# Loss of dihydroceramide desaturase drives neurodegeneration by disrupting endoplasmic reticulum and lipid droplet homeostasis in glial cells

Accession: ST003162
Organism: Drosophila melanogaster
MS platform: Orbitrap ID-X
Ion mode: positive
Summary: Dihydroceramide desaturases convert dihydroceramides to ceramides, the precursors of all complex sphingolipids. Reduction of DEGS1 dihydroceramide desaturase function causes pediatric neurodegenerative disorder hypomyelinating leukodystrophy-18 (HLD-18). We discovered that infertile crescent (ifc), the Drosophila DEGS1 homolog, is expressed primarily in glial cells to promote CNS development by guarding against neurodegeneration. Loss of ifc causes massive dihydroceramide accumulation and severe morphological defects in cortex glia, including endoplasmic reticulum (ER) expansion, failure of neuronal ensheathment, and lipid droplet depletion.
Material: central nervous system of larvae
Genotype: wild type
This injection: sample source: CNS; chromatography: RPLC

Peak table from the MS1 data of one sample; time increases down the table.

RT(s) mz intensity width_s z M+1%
805 974.466 6.8e4 6 1 50
805 861.497 4.4e4 7 1 48
806 766.562 5.3e4 5 1 72
806 696.484 4.5e4 5 1 41
807 777.523 1.2e5 7 - -
810 780.479 7.3e4 6 1 35
810 740.567 4.9e4 5 1 48
810 690.551 4.2e4 6 1 47
811 1080.463 7.5e4 6 - -
811 1255.424 5.0e4 6 - -
811 1277.406 4.3e4 6 - -
812 904.500 1.1e5 6 1 27
812 883.521 9.7e4 6 1 23
812 1101.442 6.5e4 7 - -
812 988.474 4.3e4 6 1 45
813 960.653 4.1e4 6 - -
813 1057.478 1.4e5 6 1 62
813 946.638 4.3e4 6 1 69
814 903.497 2.0e5 6 - -
814 762.528 1.2e5 6 1 49
814 1079.460 1.1e5 6 - -
814 574.450 7.1e4 7 1 43
814 897.482 6.3e4 6 1 49
814 626.499 1.6e5 6 1 36
814 654.530 8.6e4 6 - -
814 709.461 6.5e4 5 - -
815 678.507 3.2e5 8 1 41
815 708.457 1.2e5 6 - -
815 529.392 9.4e4 11 1 40
815 547.403 7.5e4 5 1 30
815 616.497 6.1e4 14 1 37
815 592.461 5.8e4 5 1 36
815 730.440 4.6e4 5 - -
817 696.541 4.4e4 6 1 49
820 642.210 1.4e5 5 1 53
820 327.895 8.0e4 11 - -
822 711.494 6.8e4 6 - -
824 828.476 1.9e5 7 1 46
824 754.561 1.6e5 5 1 50
824 982.458 1.4e5 7 1 48
824 726.530 1.2e5 5 1 44
824 1004.440 1.0e5 7 1 63
824 830.573 7.3e4 7 - -
824 1026.421 6.1e4 6 1 52
824 822.460 6.0e4 7 1 56
824 697.479 5.8e4 5 1 24
824 1020.407 4.1e4 5 - -
824 670.468 3.0e5 5 1 45
824 960.476 1.1e5 6 - -
824 885.633 4.2e4 5 1 51
825 829.570 1.5e5 6 - -
825 808.501 7.4e4 6 - -
825 653.441 5.7e4 6 - -
825 961.479 4.8e4 6 1 36
825 871.617 4.6e4 7 1 55
825 1158.421 4.1e4 6 - -
826 748.542 6.3e4 148 - -
826 1417.002 5.8e4 6 1 91
827 717.449 4.8e4 7 - -
827 677.461 2.7e5 7 1 39
827 853.424 1.8e5 7 1 37
827 720.601 6.4e4 6 1 53
827 836.624 6.1e4 6 - -
827 1007.406 5.9e4 7 1 48
827 1029.388 5.7e4 7 1 54
827 1051.370 5.2e4 5 1 40
828 831.442 2.6e5 7 1 41
828 802.536 1.2e5 7 1 54
828 809.460 1.1e5 7 1 52
828 615.486 9.7e4 7 - -
828 875.406 9.4e4 7 1 41
828 1265.985 9.2e4 5 1 98
828 734.617 7.4e4 7 1 38
828 762.438 5.7e4 7 1 48
828 847.409 4.5e4 7 1 49
828 869.390 4.3e4 8 1 39
828 739.431 4.1e4 7 - -
829 762.528 2.1e5 6 1 41
829 1006.766 1.2e5 7 1 74
829 503.887 8.4e4 8 2 63
829 573.488 8.2e4 5 1 33
830 696.541 8.6e4 5 1 55
830 1344.980 6.2e4 5 1 81
830 767.484 4.3e4 5 - -
830 932.419 6.7e4 7 - -
830 813.612 5.4e4 6 1 45
830 799.596 5.4e4 6 1 53
830 790.559 4.3e4 5 - -
831 726.504 2.7e5 7 1 42
831 756.455 1.1e5 6 1 43
831 910.437 9.4e4 6 1 43
831 571.472 6.4e4 6 1 52
831 888.455 6.3e4 5 1 60
831 811.482 4.2e4 7 - -
831 561.430 1.1e5 5 1 20
831 575.445 9.6e4 5 1 44
831 900.677 8.4e4 6 1 52
831 830.635 4.2e4 5 1 55
832 519.399 5.4e4 6 - -
832 924.450 4.8e4 8 1 52
